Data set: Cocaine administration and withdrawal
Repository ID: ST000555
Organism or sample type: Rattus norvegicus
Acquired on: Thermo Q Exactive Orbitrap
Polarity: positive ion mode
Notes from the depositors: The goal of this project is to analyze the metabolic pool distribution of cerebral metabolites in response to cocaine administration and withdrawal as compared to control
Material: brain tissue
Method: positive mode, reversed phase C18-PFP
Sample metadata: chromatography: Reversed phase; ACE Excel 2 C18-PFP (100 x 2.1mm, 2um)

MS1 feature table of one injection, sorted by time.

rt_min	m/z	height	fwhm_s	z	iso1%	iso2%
6.01	428.6	2.9e4	5	-	-	-
6.01	580.4	2.9e4	7	-	-	-
6.01	311.3	2.9e4	7	-	-	-
6.01	380.9	2.8e4	10	-	-	-
6.01	273.0	5.1e4	4	-	-	-
6.01	376.9	4.5e4	5	-	-	-
6.01	424.4	3.6e4	6	-	-	-
6.01	438.0	3.5e4	3	-	-	-
6.01	549.8	3.4e4	3	-	-	-
6.01	227.0	3.1e4	7	-	-	-
6.01	422.4	3.1e4	3	-	-	-
6.02	203.1	1.1e5	4	-	-	-
6.02	334.7	1.0e5	3	1	34	-
6.02	296.1	4.8e4	4	-	-	-
6.02	287.7	4.6e4	7	-	-	-
6.02	229.1	4.2e4	3	-	-	-
6.02	209.8	4.1e4	6	-	-	-
6.02	428.3	4.0e4	3	-	-	-
6.02	629.2	3.9e4	3	-	-	-
6.02	552.1	3.8e4	2	-	-	-
6.02	533.8	3.3e4	4	-	-	-
6.02	577.6	3.3e4	5	-	-	-
6.02	308.8	3.2e4	4	-	-	-
6.02	230.2	3.0e4	4	-	-	-
6.02	559.2	2.9e4	14	-	-	-
6.02	542.3	2.9e4	7	-	-	-
6.03	251.1	9.0e4	5	1	29	-
6.03	242.8	7.9e4	3	-	-	-
6.03	274.1	7.6e4	3	-	-	-
6.03	260.5	6.3e4	2	-	-	-
6.03	689.6	6.2e4	6	-	-	-
6.03	313.7	5.9e4	3	-	-	-
6.03	287.0	5.3e4	3	-	-	-
6.03	313.0	5.1e4	10	-	-	-
6.03	602.4	4.3e4	12	-	-	-
6.03	596.3	3.7e4	4	-	-	-
6.03	532.3	3.6e4	3	-	-	-
6.03	382.9	3.3e4	5	-	-	-
6.03	565.2	3.3e4	6	-	-	-
6.03	614.3	3.1e4	15	-	-	-
6.03	192.2	2.9e4	13	-	-	-
6.03	322.9	2.9e4	9	-	-	-
6.03	534.9	2.8e4	6	-	-	-
6.03	262.8	1.2e5	2	-	-	-
6.03	314.1	1.2e5	3	-	-	-
6.03	254.8	8.4e4	5	-	-	-
6.03	96.2	6.1e4	6	-	-	-
6.03	300.8	6.0e4	3	-	-	-
6.03	390.9	5.7e4	6	-	-	-
6.03	254.2	5.4e4	3	-	-	-
6.03	281.7	4.9e4	4	-	-	-
6.03	248.8	4.6e4	3	-	-	-
6.03	356.7	4.5e4	3	-	-	-
6.03	578.2	4.4e4	11	-	-	-
6.03	314.9	4.4e4	4	-	-	-
6.03	320.9	4.1e4	4	-	-	-
6.03	536.2	4.1e4	6	-	-	-
6.03	192.9	3.8e4	4	-	-	-
6.03	426.9	3.8e4	2	-	-	-
6.03	285.0	3.5e4	20	-	-	-
6.03	354.6	3.5e4	5	-	-	-
6.03	299.0	3.4e4	9	-	-	-
6.03	318.9	3.3e4	8	-	-	-
6.03	230.9	3.2e4	8	-	-	-
6.03	571.2	3.2e4	2	-	-	-
6.03	384.8	3.0e4	6	-	-	-
6.03	555.2	2.9e4	12	-	-	-
6.03	276.0	2.8e4	3	-	-	-
6.04	274.7	1.2e5	4	-	-	-
6.04	256.2	7.2e4	4	-	-	-
6.04	607.5	5.3e4	17	-	-	-
6.04	816.4	4.9e4	15	-	-	-
6.04	408.9	4.7e4	4	-	-	-
6.04	639.6	4.3e4	7	-	-	-
6.04	286.1	4.0e4	12	-	-	-
6.04	237.1	3.8e4	19	-	-	-
6.04	316.0	3.3e4	7	-	-	-
6.04	318.0	3.1e4	5	-	-	-
6.04	544.5	3.0e4	4	-	-	-
6.05	268.1	4.6e4	6	-	-	-
6.05	564.6	5.0e4	4	1	44	-
6.05	572.2	3.7e4	5	-	-	-
6.05	302.3	3.5e4	7	-	-	-
6.05	532.9	3.2e4	5	-	-	-
6.06	606.3	6.5e4	17	-	-	-
6.06	369.3	5.8e4	12	-	-	-
6.06	567.5	3.9e4	7	-	-	-
6.06	910.0	3.4e4	5	-	-	-
6.06	262.1	3.2e4	4	-	-	-
6.06	876.5	3.1e4	16	-	-	-
6.07	412.9	1.1e5	5	-	-	-
6.07	666.3	1.0e5	3	1	63	-
6.07	414.9	9.9e4	4	1	30	-
6.07	414.0	7.7e4	5	-	-	-
6.07	874.5	7.3e4	9	1	52	-
6.07	568.7	7.2e4	2	1	44	-
6.07	730.1	6.7e4	5	1	67	-
6.07	566.3	6.2e4	4	-	-	-
6.07	804.6	5.9e4	3	-	-	-
6.07	756.4	5.5e4	5	1	56	-
6.07	394.3	4.8e4	5	-	-	-
6.07	694.4	4.7e4	4	-	-	-
6.07	591.3	4.7e4	10	-	-	-
6.07	554.2	4.6e4	5	-	-	-
6.07	641.1	4.2e4	17	-	-	-
6.07	803.4	4.2e4	4	-	-	-
6.07	438.5	3.5e4	7	-	-	-
6.07	417.1	3.5e4	5	-	-	-
6.07	902.5	3.5e4	7	-	-	-
6.07	669.2	3.5e4	12	-	-	-
6.07	301.3	3.5e4	3	-	-	-
6.07	642.1	3.4e4	15	-	-	-
6.07	570.7	3.1e4	6	-	-	-
6.07	458.1	2.9e4	5	-	-	-
6.07	409.6	2.9e4	5	-	-	-
6.07	443.4	2.8e4	6	-	-	-
6.08	690.1	1.3e5	13	1	67	-
6.08	715.3	5.3e4	5	1	49	-
6.08	695.5	4.8e4	5	-	-	-
6.08	696.4	4.5e4	2	-	-	-
6.08	693.4	3.7e4	4	-	-	-
6.08	506.4	3.6e4	7	-	-	-
6.08	665.3	3.5e4	7	-	-	-
6.08	370.4	3.1e4	17	-	-	-
6.08	645.2	3.0e4	5	-	-	-
6.08	527.6	2.9e4	6	-	-	-
6.08	493.7	2.8e4	5	-	-	-
6.08	940.4	2.8e4	8	-	-	-
6.08	393.2	1.1e5	4	-	-	-
6.08	663.0	9.9e4	4	1	47	-
6.08	714.3	8.8e4	6	1	45	30
6.08	436.7	7.5e4	4	1	43	-
6.08	410.0	6.3e4	7	-	-	-
6.08	656.3	6.0e4	7	1	68	-
6.08	659.3	5.0e4	4	-	-	-
6.08	494.8	4.8e4	3	-	-	-
6.08	698.1	4.6e4	12	-	-	-
6.08	806.5	4.1e4	11	-	-	-
6.08	403.9	3.8e4	7	-	-	-
6.08	732.3	3.6e4	8	1	57	-
6.08	332.9	3.4e4	8	-	-	-
6.08	600.2	3.3e4	13	-	-	-
6.08	755.6	3.2e4	4	-	-	-
6.08	508.2	3.2e4	14	-	-	-
6.08	687.6	2.9e4	6	-	-	-
6.08	537.3	2.9e4	6	-	-	-
6.09	688.2	9.0e4	4	1	49	-
6.09	664.8	6.2e4	5	-	-	-
6.09	662.5	5.8e4	3	-	-	-
6.09	738.3	5.7e4	4	1	61	-
6.09	520.1	5.6e4	4	1	51	-
6.09	780.5	5.1e4	4	1	69	-
6.09	435.9	4.8e4	3	-	-	-
6.09	489.4	4.5e4	4	-	-	-
6.09	687.2	4.5e4	2	-	-	-
6.09	419.1	4.5e4	7	-	-	-
6.09	727.7	3.9e4	4	1	60	-
6.09	683.0	3.8e4	6	-	-	-
6.09	638.3	3.7e4	7	-	-	-
6.09	406.8	3.6e4	6	-	-	-
6.09	430.1	3.5e4	3	-	-	-
6.09	407.5	3.3e4	7	-	-	-
6.09	492.4	3.2e4	9	-	-	-
6.09	823.4	3.1e4	7	-	-	-
6.09	658.4	3.1e4	4	-	-	-
6.09	685.2	3.0e4	8	-	-	-
6.09	538.2	3.0e4	8	-	-	-
6.09	312.3	2.9e4	9	-	-	-
6.10	404.7	1.1e5	3	1	32	-
6.10	603.5	6.0e4	9	-	-	-
6.10	664.4	5.0e4	5	-	-	-
6.10	653.6	4.7e4	4	-	-	-
6.10	658.1	3.6e4	3	-	-	-
6.10	592.3	3.4e4	16	-	-	-
6.10	684.2	3.2e4	9	-	-	-
6.10	906.3	2.9e4	9	-	-	-
6.10	953.7	2.9e4	4	-	-	-
6.11	640.2	6.1e4	10	-	-	-
6.11	403.0	3.7e4	4	-	-	-
6.11	927.3	3.5e4	14	-	-	-
6.11	598.2	9.5e4	5	-	-	-
6.11	593.4	3.4e4	6	-	-	-
6.11	754.3	3.3e4	6	-	-	-
6.11	765.4	3.2e4	8	1	78	-
6.11	519.1	3.1e4	11	-	-	-
6.11	626.3	3.0e4	6	-	-	-
6.11	729.2	2.9e4	4	-	-	-
6.12	597.7	8.3e4	4	-	-	-
6.12	355.1	6.2e4	2	1	36	-
6.12	675.0	5.5e4	3	-	-	-
6.12	928.1	4.5e4	4	-	-	-
6.12	949.3	4.0e4	5	-	-	-
6.12	682.1	3.2e4	11	-	-	-
6.12	651.1	3.0e4	4	1	63	-
6.13	675.3	4.4e4	3	1	54	-
6.13	354.3	3.0e4	11	-	-	-
6.14	629.3	4.1e4	6	-	-	-
6.14	599.2	3.8e4	6	-	-	-
6.14	790.4	3.1e4	8	-	-	-
6.14	405.1	3.1e4	4	-	-	-
6.14	610.3	8.6e4	15	1	53	-
6.14	376.2	4.2e4	18	-	-	-
6.15	315.0	4.0e4	12	-	-	-
6.16	580.3	4.2e4	9	-	-	-
6.17	423.1	3.7e4	4	-	-	-
6.17	286.5	3.6e4	2	-	-	-
6.17	542.4	3.0e4	6	-	-	-
6.17	300.8	6.1e4	10	-	-	-
6.17	680.2	4.0e4	12	-	-	-
6.18	484.1	8.5e4	4	1	37	-
6.18	817.4	3.9e4	15	-	-	-
6.20	602.3	4.6e4	12	-	-	-
6.20	281.4	4.1e4	5	-	-	-
6.20	320.2	2.9e4	4	-	-	-
6.20	626.2	2.8e4	5	-	-	-
6.20	689.5	5.8e4	3	-	-	-
6.20	640.0	5.3e4	4	-	-	-
6.20	612.3	3.5e4	12	-	-	-
6.21	764.3	4.1e4	11	-	-	-
6.22	141.2	9.6e4	9	-	-	-
6.22	254.8	7.9e4	10	-	-	-
6.22	283.9	3.3e4	11	-	-	-
6.22	253.1	3.1e4	21	-	-	-
6.23	314.0	6.4e4	3	-	-	-
6.24	282.0	5.9e4	5	-	-	-
6.24	234.0	4.4e4	29	-	-	-
6.24	297.1	3.5e4	8	-	-	-
6.24	267.0	3.1e4	8	-	-	-
6.24	362.1	2.8e4	4	-	-	-
6.25	204.1	1.1e5	3	-	-	-
6.25	167.0	1.1e5	10	-	-	-
6.25	212.1	8.3e4	3	-	-	-
6.25	105.1	6.1e4	4	-	-	-
6.25	261.0	3.5e4	4	-	-	-
6.25	218.1	3.0e4	15	-	-	-
6.25	306.9	2.9e4	6	-	-	-
6.25	211.8	6.7e4	4	-	-	-
6.25	326.7	5.9e4	3	1	35	-
6.25	279.0	4.8e4	11	-	-	-
6.25	220.0	4.4e4	22	-	-	-
6.25	104.4	4.0e4	7	-	-	-
6.25	328.2	3.8e4	5	-	-	-
6.25	332.8	3.6e4	2	-	-	-
6.25	260.2	2.8e4	14	-	-	-
6.26	172.1	1.1e5	3	-	-	-
6.26	286.0	3.8e4	8	-	-	-
6.26	318.7	3.5e4	2	-	-	-
6.27	174.1	7.1e4	5	-	-	-
6.27	286.9	3.9e4	5	-	-	-
6.27	303.9	3.9e4	6	-	-	-
6.28	202.0	6.5e4	12	-	-	-
6.28	266.0	3.6e4	9	-	-	-
6.28	304.9	3.5e4	4	-	-	-
6.28	123.2	3.4e4	10	-	-	-
6.28	124.3	3.3e4	3	-	-	-
6.28	397.4	2.9e4	3	-	-	-
6.28	295.0	8.9e4	5	-	-	-
6.28	298.0	4.2e4	5	-	-	-
6.28	283.0	3.3e4	4	-	-	-
6.29	295.9	4.8e4	5	-	-	-
6.29	280.0	3.0e4	12	-	-	-
6.29	298.9	3.0e4	8	-	-	-
6.30	164.2	1.3e5	25	-	-	-
6.30	193.2	5.7e4	18	-	-	-
6.30	223.9	4.9e4	21	-	-	-
6.32	90.4	7.0e4	6	-	-	-
6.33	299.7	3.0e4	3	-	-	-
6.38	95.7	8.6e4	3	-	-	-
6.38	212.0	6.5e4	4	-	-	-
6.38	308.9	3.1e4	20	-	-	-
6.41	221.1	3.6e4	35	-	-	-
6.43	210.8	8.6e4	21	-	-	-
6.44	209.2	9.1e4	22	-	-	-
6.48	221.8	9.6e4	27	-	-	-
6.49	212.0	4.4e4	3	-	-	-
6.59	191.0	5.6e4	27	-	-	-
6.60	151.1	1.1e5	27	-	-	-
6.69	150.3	5.0e4	35	-	-	-
6.71	190.2	3.4e4	39	-	-	-
6.71	235.8	3.1e4	30	-	-	-
